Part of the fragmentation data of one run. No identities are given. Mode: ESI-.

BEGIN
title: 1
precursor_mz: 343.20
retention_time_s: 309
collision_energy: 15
* mz: 315.231, int: 20
* mz: 301.149, int: 39
* mz: 286.846, int: 17
* mz: 277.789, int: 22
* mz: 232.945, int: 31
* mz: 230.945, int: 19
* mz: 230.924, int: 26
* mz: 222.962, int: 17
* mz: 222.943, int: 24
* mz: 222.931, int: 17
* mz: 216.969, int: 28
* mz: 216.908, int: 19
* mz: 208.959, int: 46
* mz: 208.950, int: 31
* mz: 197.870, int: 28
* mz: 192.896, int: 18
* mz: 180.964, int: 40
* mz: 178.927, int: 39
* mz: 164.958, int: 18
* mz: 162.954, int: 100
* mz: 158.981, int: 18
* mz: 150.946, int: 24
* mz: 148.947, int: 18
* mz: 138.933, int: 18
* mz: 136.939, int: 18
* mz: 136.933, int: 18
* mz: 122.950, int: 20
* mz: 102.989, int: 31
END

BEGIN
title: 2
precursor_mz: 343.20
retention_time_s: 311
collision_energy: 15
* mz: 298.865, int: 45
* mz: 298.859, int: 21
* mz: 298.843, int: 20
* mz: 290.934, int: 21
* mz: 278.905, int: 20
* mz: 258.929, int: 22
* mz: 254.853, int: 26
* mz: 248.945, int: 19
* mz: 242.958, int: 20
* mz: 242.852, int: 20
* mz: 240.809, int: 22
* mz: 232.926, int: 30
* mz: 230.928, int: 37
* mz: 208.960, int: 78
* mz: 208.953, int: 43
* mz: 206.912, int: 20
* mz: 186.938, int: 28
* mz: 180.963, int: 22
* mz: 172.936, int: 19
* mz: 167.865, int: 19
* mz: 164.927, int: 29
* mz: 162.955, int: 100
* mz: 154.904, int: 29
* mz: 148.948, int: 23
* mz: 146.974, int: 23
* mz: 141.869, int: 19
* mz: 113.925, int: 33
* mz: 96.961, int: 19
END

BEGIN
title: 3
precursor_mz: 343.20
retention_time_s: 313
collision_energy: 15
* mz: 276.937, int: 61
* mz: 274.069, int: 26
* mz: 258.932, int: 33
* mz: 247.248, int: 24
* mz: 232.929, int: 22
* mz: 232.829, int: 25
* mz: 230.942, int: 100
* mz: 224.944, int: 36
* mz: 220.948, int: 45
* mz: 209.968, int: 26
* mz: 209.961, int: 26
* mz: 208.963, int: 57
* mz: 206.880, int: 22
* mz: 205.086, int: 29
* mz: 186.941, int: 35
* mz: 184.879, int: 32
* mz: 181.897, int: 22
* mz: 180.967, int: 78
* mz: 170.933, int: 31
* mz: 164.952, int: 53
* mz: 164.925, int: 49
* mz: 162.951, int: 58
* mz: 148.950, int: 29
* mz: 144.945, int: 56
* mz: 135.962, int: 22
* mz: 120.956, int: 26
* mz: 107.908, int: 22
* mz: 106.956, int: 36
END

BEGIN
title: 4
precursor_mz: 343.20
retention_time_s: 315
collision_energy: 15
* mz: 317.936, int: 40
* mz: 308.853, int: 24
* mz: 282.821, int: 28
* mz: 278.955, int: 29
* mz: 254.876, int: 24
* mz: 214.935, int: 34
* mz: 210.956, int: 27
* mz: 209.907, int: 25
* mz: 208.967, int: 28
* mz: 208.960, int: 100
* mz: 208.859, int: 23
* mz: 206.898, int: 21
* mz: 180.966, int: 54
* mz: 173.984, int: 37
* mz: 170.958, int: 23
* mz: 164.932, int: 22
* mz: 164.927, int: 25
* mz: 162.965, int: 21
* mz: 162.955, int: 79
* mz: 148.952, int: 55
* mz: 148.158, int: 22
* mz: 144.943, int: 30
* mz: 138.921, int: 31
* mz: 127.872, int: 31
* mz: 121.956, int: 37
* mz: 120.955, int: 33
* mz: 112.909, int: 23
* mz: 89.022, int: 26
END

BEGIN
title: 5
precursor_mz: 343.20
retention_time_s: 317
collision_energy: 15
* mz: 307.115, int: 19
* mz: 298.858, int: 27
* mz: 278.911, int: 24
* mz: 271.853, int: 20
* mz: 238.879, int: 23
* mz: 235.851, int: 28
* mz: 230.947, int: 28
* mz: 230.847, int: 22
* mz: 214.909, int: 23
* mz: 208.961, int: 100
* mz: 191.854, int: 19
* mz: 190.947, int: 34
* mz: 180.966, int: 50
* mz: 178.891, int: 21
* mz: 164.953, int: 19
* mz: 164.944, int: 30
* mz: 162.954, int: 85
* mz: 156.894, int: 28
* mz: 152.975, int: 20
* mz: 148.950, int: 23
* mz: 144.947, int: 31
* mz: 143.949, int: 21
* mz: 138.920, int: 21
* mz: 138.905, int: 20
* mz: 136.976, int: 21
* mz: 110.924, int: 26
* mz: 107.959, int: 20
* mz: 102.986, int: 18
END

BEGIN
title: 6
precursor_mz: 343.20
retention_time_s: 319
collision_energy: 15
* mz: 298.864, int: 13
* mz: 289.033, int: 12
* mz: 278.931, int: 14
* mz: 277.957, int: 12
* mz: 276.930, int: 33
* mz: 267.866, int: 13
* mz: 236.864, int: 14
* mz: 235.056, int: 17
* mz: 230.928, int: 17
* mz: 212.881, int: 18
* mz: 208.960, int: 100
* mz: 208.952, int: 17
* mz: 185.981, int: 11
* mz: 181.966, int: 28
* mz: 180.963, int: 10
* mz: 178.922, int: 13
* mz: 164.932, int: 13
* mz: 164.837, int: 11
* mz: 163.953, int: 18
* mz: 162.954, int: 35
* mz: 159.890, int: 10
* mz: 151.948, int: 50
* mz: 150.945, int: 18
* mz: 148.975, int: 10
* mz: 136.940, int: 19
* mz: 116.987, int: 13
* mz: 94.921, int: 17
* mz: 92.925, int: 10
END

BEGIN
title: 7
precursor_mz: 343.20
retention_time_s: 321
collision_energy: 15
* mz: 288.905, int: 50
* mz: 278.938, int: 47
* mz: 278.909, int: 94
* mz: 277.943, int: 37
* mz: 276.940, int: 72
* mz: 256.866, int: 45
* mz: 252.950, int: 54
* mz: 247.882, int: 40
* mz: 234.862, int: 34
* mz: 222.868, int: 35
* mz: 217.906, int: 38
* mz: 209.963, int: 42
* mz: 208.961, int: 72
* mz: 208.956, int: 43
* mz: 208.860, int: 46
* mz: 190.941, int: 46
* mz: 188.936, int: 45
* mz: 183.993, int: 39
* mz: 180.966, int: 98
* mz: 172.979, int: 38
* mz: 164.929, int: 55
* mz: 164.925, int: 69
* mz: 163.954, int: 47
* mz: 162.953, int: 100
* mz: 158.977, int: 54
* mz: 147.016, int: 40
* mz: 146.934, int: 56
* mz: 110.924, int: 43
END

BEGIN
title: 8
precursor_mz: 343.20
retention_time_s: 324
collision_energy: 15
* mz: 294.946, int: 28
* mz: 284.855, int: 29
* mz: 276.955, int: 29
* mz: 275.907, int: 33
* mz: 244.036, int: 27
* mz: 241.861, int: 29
* mz: 226.876, int: 27
* mz: 214.933, int: 28
* mz: 210.956, int: 34
* mz: 208.961, int: 80
* mz: 208.933, int: 28
* mz: 185.017, int: 59
* mz: 182.961, int: 26
* mz: 181.966, int: 38
* mz: 180.967, int: 40
* mz: 180.962, int: 38
* mz: 164.951, int: 36
* mz: 164.931, int: 40
* mz: 162.955, int: 100
* mz: 148.949, int: 35
* mz: 148.944, int: 31
* mz: 145.943, int: 49
* mz: 143.868, int: 47
* mz: 140.916, int: 41
* mz: 136.932, int: 28
* mz: 134.964, int: 28
* mz: 120.951, int: 30
* mz: 99.018, int: 29
END

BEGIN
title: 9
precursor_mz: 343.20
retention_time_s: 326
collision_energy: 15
* mz: 298.857, int: 57
* mz: 276.933, int: 47
* mz: 266.958, int: 70
* mz: 254.852, int: 93
* mz: 254.251, int: 62
* mz: 253.848, int: 56
* mz: 252.863, int: 54
* mz: 231.940, int: 92
* mz: 216.936, int: 51
* mz: 210.957, int: 60
* mz: 209.832, int: 48
* mz: 208.960, int: 100
* mz: 208.951, int: 56
* mz: 206.908, int: 59
* mz: 181.783, int: 60
* mz: 180.964, int: 88
* mz: 164.970, int: 95
* mz: 164.888, int: 53
* mz: 163.955, int: 63
* mz: 163.947, int: 50
* mz: 162.956, int: 54
* mz: 148.952, int: 63
* mz: 144.924, int: 54
* mz: 140.916, int: 48
* mz: 134.959, int: 50
* mz: 120.944, int: 50
* mz: 87.925, int: 84
* mz: 72.994, int: 53
END

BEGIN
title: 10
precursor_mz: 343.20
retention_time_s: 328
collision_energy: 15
* mz: 300.882, int: 24
* mz: 299.863, int: 31
* mz: 280.852, int: 38
* mz: 278.915, int: 29
* mz: 277.935, int: 21
* mz: 276.942, int: 29
* mz: 275.912, int: 24
* mz: 275.898, int: 29
* mz: 256.887, int: 29
* mz: 252.894, int: 31
* mz: 244.850, int: 24
* mz: 234.928, int: 39
* mz: 234.923, int: 23
* mz: 230.928, int: 31
* mz: 223.905, int: 23
* mz: 208.963, int: 98
* mz: 208.959, int: 46
* mz: 204.936, int: 23
* mz: 184.949, int: 38
* mz: 181.967, int: 34
* mz: 174.980, int: 30
* mz: 168.901, int: 21
* mz: 164.929, int: 33
* mz: 162.956, int: 100
* mz: 156.900, int: 31
* mz: 149.951, int: 35
* mz: 144.952, int: 31
* mz: 120.952, int: 41
END

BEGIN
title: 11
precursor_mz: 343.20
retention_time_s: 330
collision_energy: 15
* mz: 298.880, int: 54
* mz: 298.859, int: 41
* mz: 296.910, int: 58
* mz: 284.859, int: 33
* mz: 274.832, int: 31
* mz: 258.923, int: 46
* mz: 230.975, int: 46
* mz: 230.942, int: 51
* mz: 230.931, int: 76
* mz: 229.976, int: 33
* mz: 220.944, int: 32
* mz: 217.898, int: 45
* mz: 209.963, int: 44
* mz: 208.960, int: 59
* mz: 208.908, int: 46
* mz: 190.948, int: 34
* mz: 180.967, int: 49
* mz: 164.952, int: 39
* mz: 164.927, int: 100
* mz: 162.956, int: 32
* mz: 148.950, int: 44
* mz: 144.953, int: 41
* mz: 144.944, int: 99
* mz: 138.922, int: 40
* mz: 135.962, int: 35
* mz: 129.005, int: 56
* mz: 115.915, int: 36
* mz: 94.923, int: 71
END

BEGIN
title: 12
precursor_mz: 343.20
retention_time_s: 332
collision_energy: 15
* mz: 324.886, int: 20
* mz: 294.934, int: 20
* mz: 278.829, int: 20
* mz: 275.830, int: 21
* mz: 260.919, int: 25
* mz: 258.926, int: 30
* mz: 258.876, int: 19
* mz: 255.854, int: 22
* mz: 253.011, int: 23
* mz: 248.937, int: 20
* mz: 232.842, int: 20
* mz: 222.881, int: 22
* mz: 212.932, int: 26
* mz: 208.961, int: 100
* mz: 207.856, int: 22
* mz: 186.941, int: 23
* mz: 180.964, int: 55
* mz: 172.885, int: 24
* mz: 171.897, int: 25
* mz: 162.956, int: 20
* mz: 154.983, int: 20
* mz: 152.969, int: 55
* mz: 150.948, int: 34
* mz: 146.971, int: 25
* mz: 144.946, int: 31
* mz: 142.984, int: 26
* mz: 138.922, int: 49
* mz: 103.919, int: 27
END

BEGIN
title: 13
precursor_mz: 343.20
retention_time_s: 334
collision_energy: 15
* mz: 317.819, int: 19
* mz: 298.878, int: 24
* mz: 294.945, int: 17
* mz: 290.903, int: 27
* mz: 276.933, int: 17
* mz: 276.821, int: 26
* mz: 275.941, int: 25
* mz: 274.861, int: 36
* mz: 248.941, int: 27
* mz: 234.979, int: 16
* mz: 229.880, int: 16
* mz: 228.846, int: 39
* mz: 208.961, int: 22
* mz: 208.953, int: 43
* mz: 201.927, int: 32
* mz: 190.953, int: 16
* mz: 188.940, int: 44
* mz: 182.964, int: 27
* mz: 180.966, int: 100
* mz: 176.955, int: 19
* mz: 164.930, int: 29
* mz: 162.956, int: 25
* mz: 148.976, int: 17
* mz: 148.945, int: 16
* mz: 144.948, int: 18
* mz: 144.942, int: 15
* mz: 123.910, int: 17
* mz: 121.032, int: 21
END

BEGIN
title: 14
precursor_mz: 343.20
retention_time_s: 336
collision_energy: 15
* mz: 317.920, int: 37
* mz: 294.949, int: 47
* mz: 278.790, int: 33
* mz: 274.834, int: 49
* mz: 274.797, int: 32
* mz: 266.954, int: 32
* mz: 258.943, int: 44
* mz: 248.939, int: 36
* mz: 232.940, int: 37
* mz: 232.932, int: 31
* mz: 208.961, int: 70
* mz: 184.919, int: 29
* mz: 182.967, int: 45
* mz: 180.965, int: 100
* mz: 172.834, int: 59
* mz: 164.954, int: 33
* mz: 164.938, int: 45
* mz: 162.953, int: 59
* mz: 161.102, int: 51
* mz: 153.967, int: 30
* mz: 148.947, int: 74
* mz: 144.946, int: 56
* mz: 138.930, int: 58
* mz: 120.963, int: 29
* mz: 118.965, int: 42
* mz: 118.941, int: 75
* mz: 104.931, int: 31
* mz: 92.957, int: 65
END

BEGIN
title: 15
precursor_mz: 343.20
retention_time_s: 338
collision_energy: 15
* mz: 316.946, int: 12
* mz: 298.860, int: 14
* mz: 284.890, int: 27
* mz: 279.983, int: 13
* mz: 278.833, int: 23
* mz: 277.846, int: 15
* mz: 276.931, int: 12
* mz: 276.923, int: 18
* mz: 274.854, int: 25
* mz: 274.827, int: 22
* mz: 236.865, int: 12
* mz: 214.917, int: 27
* mz: 214.879, int: 13
* mz: 210.959, int: 14
* mz: 209.959, int: 24
* mz: 208.961, int: 63
* mz: 191.952, int: 15
* mz: 188.927, int: 16
* mz: 182.955, int: 13
* mz: 180.967, int: 14
* mz: 169.996, int: 26
* mz: 162.956, int: 100
* mz: 153.915, int: 18
* mz: 148.979, int: 21
* mz: 144.949, int: 16
* mz: 140.921, int: 17
* mz: 132.935, int: 13
* mz: 104.963, int: 21
END

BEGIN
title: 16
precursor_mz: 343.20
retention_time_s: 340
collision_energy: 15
* mz: 316.872, int: 20
* mz: 296.826, int: 25
* mz: 284.866, int: 30
* mz: 282.884, int: 27
* mz: 280.865, int: 20
* mz: 278.911, int: 70
* mz: 276.937, int: 27
* mz: 261.264, int: 22
* mz: 240.874, int: 57
* mz: 234.749, int: 28
* mz: 233.049, int: 25
* mz: 228.840, int: 23
* mz: 219.898, int: 22
* mz: 217.920, int: 30
* mz: 210.956, int: 36
* mz: 209.957, int: 22
* mz: 208.961, int: 86
* mz: 204.953, int: 30
* mz: 186.013, int: 24
* mz: 182.966, int: 25
* mz: 180.964, int: 85
* mz: 164.946, int: 23
* mz: 164.928, int: 27
* mz: 163.960, int: 21
* mz: 162.954, int: 100
* mz: 152.970, int: 34
* mz: 144.942, int: 23
* mz: 120.954, int: 32
END

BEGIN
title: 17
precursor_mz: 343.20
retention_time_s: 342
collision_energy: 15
* mz: 280.850, int: 22
* mz: 277.940, int: 17
* mz: 276.944, int: 28
* mz: 276.934, int: 21
* mz: 272.853, int: 22
* mz: 254.804, int: 17
* mz: 248.877, int: 22
* mz: 239.872, int: 21
* mz: 234.923, int: 25
* mz: 214.909, int: 16
* mz: 214.000, int: 22
* mz: 209.964, int: 16
* mz: 208.960, int: 100
* mz: 208.949, int: 15
* mz: 204.953, int: 22
* mz: 200.882, int: 19
* mz: 180.966, int: 75
* mz: 167.913, int: 15
* mz: 164.932, int: 16
* mz: 164.925, int: 39
* mz: 162.928, int: 15
* mz: 158.891, int: 20
* mz: 157.956, int: 26
* mz: 148.947, int: 67
* mz: 142.950, int: 25
* mz: 125.942, int: 15
* mz: 121.953, int: 17
* mz: 104.958, int: 25
END

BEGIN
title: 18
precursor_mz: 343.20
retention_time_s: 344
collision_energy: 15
* mz: 316.882, int: 20
* mz: 298.932, int: 10
* mz: 294.939, int: 13
* mz: 280.849, int: 22
* mz: 278.909, int: 16
* mz: 277.940, int: 17
* mz: 267.984, int: 20
* mz: 248.937, int: 30
* mz: 248.878, int: 14
* mz: 244.094, int: 14
* mz: 231.906, int: 11
* mz: 226.874, int: 12
* mz: 214.849, int: 12
* mz: 210.955, int: 25
* mz: 209.962, int: 14
* mz: 208.962, int: 100
* mz: 206.938, int: 12
* mz: 204.948, int: 12
* mz: 180.967, int: 73
* mz: 170.963, int: 20
* mz: 164.953, int: 14
* mz: 164.929, int: 23
* mz: 158.978, int: 13
* mz: 148.949, int: 29
* mz: 144.942, int: 22
* mz: 139.920, int: 15
* mz: 103.989, int: 15
* mz: 102.956, int: 11
END

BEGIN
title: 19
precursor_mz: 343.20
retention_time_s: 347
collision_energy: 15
* mz: 316.936, int: 17
* mz: 288.931, int: 15
* mz: 276.949, int: 42
* mz: 276.933, int: 28
* mz: 274.858, int: 15
* mz: 258.924, int: 20
* mz: 252.833, int: 16
* mz: 248.942, int: 28
* mz: 233.868, int: 16
* mz: 221.898, int: 20
* mz: 212.941, int: 27
* mz: 210.963, int: 15
* mz: 209.888, int: 15
* mz: 208.960, int: 82
* mz: 206.925, int: 18
* mz: 181.964, int: 27
* mz: 180.967, int: 20
* mz: 170.944, int: 14
* mz: 168.905, int: 18
* mz: 164.927, int: 15
* mz: 163.956, int: 18
* mz: 162.954, int: 100
* mz: 152.968, int: 18
* mz: 150.945, int: 25
* mz: 148.949, int: 38
* mz: 140.917, int: 15
* mz: 136.941, int: 21
* mz: 104.960, int: 20
END

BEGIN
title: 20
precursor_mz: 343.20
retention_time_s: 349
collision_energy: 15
* mz: 280.847, int: 35
* mz: 278.925, int: 51
* mz: 276.932, int: 47
* mz: 274.966, int: 23
* mz: 270.885, int: 28
* mz: 256.805, int: 24
* mz: 248.957, int: 24
* mz: 239.975, int: 29
* mz: 239.952, int: 34
* mz: 232.947, int: 77
* mz: 230.929, int: 37
* mz: 220.008, int: 22
* mz: 216.910, int: 54
* mz: 213.840, int: 24
* mz: 208.965, int: 100
* mz: 208.958, int: 75
* mz: 208.910, int: 30
* mz: 206.937, int: 34
* mz: 178.952, int: 22
* mz: 176.952, int: 36
* mz: 172.861, int: 28
* mz: 162.952, int: 23
* mz: 150.946, int: 43
* mz: 148.951, int: 68
* mz: 130.979, int: 22
* mz: 120.955, int: 33
* mz: 118.940, int: 22
* mz: 87.922, int: 24
END

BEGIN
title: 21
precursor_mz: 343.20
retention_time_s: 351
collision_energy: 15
* mz: 306.236, int: 40
* mz: 298.881, int: 19
* mz: 297.014, int: 37
* mz: 232.946, int: 29
* mz: 223.904, int: 36
* mz: 223.851, int: 20
* mz: 220.793, int: 36
* mz: 212.863, int: 44
* mz: 210.996, int: 44
* mz: 209.964, int: 51
* mz: 208.959, int: 58
* mz: 191.897, int: 19
* mz: 190.949, int: 29
* mz: 187.937, int: 27
* mz: 180.968, int: 100
* mz: 180.944, int: 31
* mz: 164.949, int: 23
* mz: 164.924, int: 50
* mz: 162.956, int: 94
* mz: 162.951, int: 65
* mz: 154.972, int: 19
* mz: 144.944, int: 29
* mz: 141.872, int: 21
* mz: 136.929, int: 26
* mz: 134.024, int: 26
* mz: 133.090, int: 21
* mz: 122.952, int: 20
* mz: 119.971, int: 22
END

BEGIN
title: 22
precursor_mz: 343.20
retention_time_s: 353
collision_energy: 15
* mz: 298.873, int: 19
* mz: 278.917, int: 22
* mz: 276.934, int: 26
* mz: 258.922, int: 19
* mz: 254.828, int: 16
* mz: 238.279, int: 19
* mz: 234.939, int: 16
* mz: 232.934, int: 21
* mz: 232.891, int: 15
* mz: 228.887, int: 15
* mz: 221.848, int: 16
* mz: 216.970, int: 31
* mz: 216.916, int: 15
* mz: 208.960, int: 100
* mz: 190.898, int: 21
* mz: 178.952, int: 25
* mz: 172.879, int: 42
* mz: 164.925, int: 19
* mz: 162.952, int: 50
* mz: 158.980, int: 20
* mz: 148.951, int: 16
* mz: 147.964, int: 19
* mz: 140.915, int: 18
* mz: 138.912, int: 16
* mz: 121.953, int: 16
* mz: 120.963, int: 16
* mz: 116.917, int: 30
* mz: 102.987, int: 22
END

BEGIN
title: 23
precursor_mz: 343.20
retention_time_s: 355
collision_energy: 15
* mz: 294.945, int: 27
* mz: 286.883, int: 41
* mz: 286.780, int: 26
* mz: 281.874, int: 26
* mz: 280.848, int: 32
* mz: 277.936, int: 47
* mz: 260.923, int: 38
* mz: 256.866, int: 30
* mz: 233.945, int: 27
* mz: 230.930, int: 46
* mz: 209.964, int: 26
* mz: 208.958, int: 78
* mz: 187.939, int: 41
* mz: 186.940, int: 52
* mz: 182.863, int: 33
* mz: 181.965, int: 27
* mz: 180.966, int: 86
* mz: 173.982, int: 57
* mz: 172.882, int: 46
* mz: 165.928, int: 28
* mz: 164.950, int: 32
* mz: 163.959, int: 27
* mz: 163.955, int: 46
* mz: 162.955, int: 100
* mz: 145.947, int: 25
* mz: 140.916, int: 28
* mz: 136.932, int: 28
* mz: 132.982, int: 50
END

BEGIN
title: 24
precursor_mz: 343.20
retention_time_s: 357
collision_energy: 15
* mz: 316.888, int: 19
* mz: 301.086, int: 30
* mz: 300.856, int: 15
* mz: 298.877, int: 16
* mz: 278.936, int: 14
* mz: 278.911, int: 15
* mz: 276.850, int: 13
* mz: 274.858, int: 16
* mz: 272.878, int: 17
* mz: 254.857, int: 16
* mz: 250.938, int: 19
* mz: 248.941, int: 17
* mz: 231.943, int: 19
* mz: 230.942, int: 15
* mz: 208.958, int: 50
* mz: 207.925, int: 14
* mz: 180.965, int: 100
* mz: 176.954, int: 33
* mz: 164.926, int: 24
* mz: 162.951, int: 20
* mz: 153.055, int: 18
* mz: 148.949, int: 43
* mz: 144.949, int: 32
* mz: 140.915, int: 25
* mz: 132.900, int: 14
* mz: 128.898, int: 31
* mz: 120.936, int: 21
* mz: 93.036, int: 15
END

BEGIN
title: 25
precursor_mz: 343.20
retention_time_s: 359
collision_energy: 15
* mz: 331.805, int: 18
* mz: 316.877, int: 18
* mz: 298.864, int: 28
* mz: 278.917, int: 26
* mz: 277.932, int: 16
* mz: 276.939, int: 45
* mz: 275.993, int: 17
* mz: 266.952, int: 17
* mz: 254.204, int: 24
* mz: 248.940, int: 23
* mz: 230.903, int: 27
* mz: 226.943, int: 20
* mz: 208.960, int: 100
* mz: 206.983, int: 16
* mz: 192.949, int: 24
* mz: 181.968, int: 45
* mz: 180.965, int: 66
* mz: 180.912, int: 21
* mz: 164.951, int: 31
* mz: 164.925, int: 54
* mz: 162.955, int: 56
* mz: 148.956, int: 26
* mz: 148.949, int: 22
* mz: 147.903, int: 32
* mz: 142.984, int: 60
* mz: 142.950, int: 32
* mz: 138.928, int: 17
* mz: 120.954, int: 30
END

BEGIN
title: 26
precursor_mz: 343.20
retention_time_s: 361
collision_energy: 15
* mz: 315.766, int: 19
* mz: 276.934, int: 15
* mz: 266.955, int: 19
* mz: 260.873, int: 57
* mz: 259.929, int: 25
* mz: 258.935, int: 17
* mz: 254.870, int: 20
* mz: 252.919, int: 24
* mz: 236.860, int: 21
* mz: 230.931, int: 44
* mz: 228.872, int: 17
* mz: 214.934, int: 17
* mz: 214.890, int: 16
* mz: 208.959, int: 100
* mz: 186.941, int: 26
* mz: 180.966, int: 29
* mz: 174.956, int: 18
* mz: 164.953, int: 17
* mz: 164.932, int: 17
* mz: 164.924, int: 24
* mz: 163.952, int: 28
* mz: 162.953, int: 32
* mz: 148.949, int: 55
* mz: 145.949, int: 17
* mz: 136.948, int: 22
* mz: 123.952, int: 20
* mz: 120.937, int: 22
* mz: 99.923, int: 17
END

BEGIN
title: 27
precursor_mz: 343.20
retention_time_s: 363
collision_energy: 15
* mz: 318.889, int: 26
* mz: 299.878, int: 28
* mz: 298.867, int: 100
* mz: 294.864, int: 25
* mz: 281.144, int: 28
* mz: 278.929, int: 39
* mz: 277.792, int: 31
* mz: 276.888, int: 36
* mz: 274.901, int: 25
* mz: 250.957, int: 35
* mz: 245.868, int: 40
* mz: 240.813, int: 28
* mz: 235.044, int: 35
* mz: 230.924, int: 63
* mz: 218.982, int: 30
* mz: 217.968, int: 29
* mz: 214.899, int: 38
* mz: 209.964, int: 25
* mz: 208.961, int: 73
* mz: 190.952, int: 38
* mz: 186.939, int: 27
* mz: 180.967, int: 29
* mz: 164.952, int: 31
* mz: 164.928, int: 89
* mz: 160.929, int: 37
* mz: 158.982, int: 25
* mz: 148.947, int: 26
* mz: 122.897, int: 29
END

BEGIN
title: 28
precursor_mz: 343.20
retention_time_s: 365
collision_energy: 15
* mz: 326.874, int: 20
* mz: 295.913, int: 21
* mz: 282.892, int: 20
* mz: 274.851, int: 25
* mz: 270.870, int: 28
* mz: 258.931, int: 92
* mz: 258.919, int: 67
* mz: 248.951, int: 26
* mz: 238.959, int: 23
* mz: 230.946, int: 22
* mz: 226.884, int: 20
* mz: 220.944, int: 22
* mz: 216.941, int: 20
* mz: 209.963, int: 28
* mz: 208.961, int: 80
* mz: 206.907, int: 19
* mz: 182.962, int: 24
* mz: 180.969, int: 37
* mz: 166.921, int: 20
* mz: 164.950, int: 30
* mz: 162.957, int: 100
* mz: 158.977, int: 36
* mz: 150.944, int: 18
* mz: 148.950, int: 22
* mz: 148.888, int: 22
* mz: 140.919, int: 20
* mz: 138.918, int: 39
* mz: 104.959, int: 69
END

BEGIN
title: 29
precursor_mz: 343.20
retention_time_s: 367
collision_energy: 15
* mz: 327.760, int: 20
* mz: 315.185, int: 23
* mz: 300.861, int: 24
* mz: 278.917, int: 48
* mz: 275.953, int: 32
* mz: 270.866, int: 45
* mz: 260.947, int: 24
* mz: 256.880, int: 25
* mz: 248.942, int: 27
* mz: 243.838, int: 33
* mz: 220.953, int: 31
* mz: 216.930, int: 24
* mz: 209.959, int: 43
* mz: 208.960, int: 100
* mz: 208.952, int: 24
* mz: 206.936, int: 32
* mz: 202.901, int: 20
* mz: 186.915, int: 19
* mz: 182.964, int: 21
* mz: 181.967, int: 23
* mz: 180.967, int: 23
* mz: 164.927, int: 41
* mz: 163.960, int: 37
* mz: 162.955, int: 63
* mz: 136.941, int: 28
* mz: 136.930, int: 25
* mz: 134.962, int: 35
* mz: 104.959, int: 23
END

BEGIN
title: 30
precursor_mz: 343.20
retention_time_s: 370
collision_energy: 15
* mz: 328.800, int: 24
* mz: 315.990, int: 21
* mz: 282.887, int: 21
* mz: 277.903, int: 22
* mz: 234.947, int: 22
* mz: 231.941, int: 19
* mz: 230.861, int: 22
* mz: 229.012, int: 25
* mz: 227.777, int: 24
* mz: 220.744, int: 32
* mz: 213.054, int: 23
* mz: 208.964, int: 23
* mz: 208.958, int: 21
* mz: 208.932, int: 37
* mz: 181.965, int: 44
* mz: 180.968, int: 94
* mz: 172.972, int: 21
* mz: 171.958, int: 21
* mz: 170.936, int: 26
* mz: 170.884, int: 20
* mz: 164.928, int: 100
* mz: 162.954, int: 90
* mz: 150.944, int: 34
* mz: 148.949, int: 59
* mz: 145.051, int: 19
* mz: 140.916, int: 21
* mz: 126.904, int: 29
* mz: 100.955, int: 32
END

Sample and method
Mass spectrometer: Waters SYNAPT G2-S
